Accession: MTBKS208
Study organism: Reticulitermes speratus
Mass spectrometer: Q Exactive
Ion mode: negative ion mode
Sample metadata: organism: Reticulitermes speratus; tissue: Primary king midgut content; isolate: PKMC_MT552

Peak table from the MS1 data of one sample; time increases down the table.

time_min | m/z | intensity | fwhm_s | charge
59.20 | 273.9184 | 4.7e4 | 250 | -
59.24 | 264.0302 | 9.1e4 | 228 | -
59.28 | 571.8848 | 1.9e5 | 212 | -
59.28 | 387.8747 | 7.6e4 | 26 | -
59.28 | 385.0565 | 5.6e4 | 190 | -
59.28 | 234.1577 | 5.0e4 | 841 | -
59.33 | 553.8386 | 1.5e5 | 147 | -
59.33 | 497.7866 | 1.1e5 | 156 | -
59.33 | 463.0335 | 4.6e4 | 31 | -
59.37 | 515.7866 | 5.7e4 | 81 | -
59.37 | 617.7116 | 4.7e4 | 84 | -
59.41 | 557.8327 | 1.2e6 | 228 | 1
59.41 | 469.7803 | 5.7e5 | 219 | -
59.41 | 500.7838 | 4.0e5 | 186 | 1
59.41 | 281.9499 | 2.9e5 | 371 | -
59.41 | 553.7418 | 1.5e5 | 186 | -
59.41 | 661.7105 | 7.8e4 | 86 | -
59.41 | 395.7801 | 5.4e4 | 52 | -
59.45 | 350.8579 | 6.9e4 | 274 | -
59.45 | 556.8399 | 4.9e4 | 145 | -
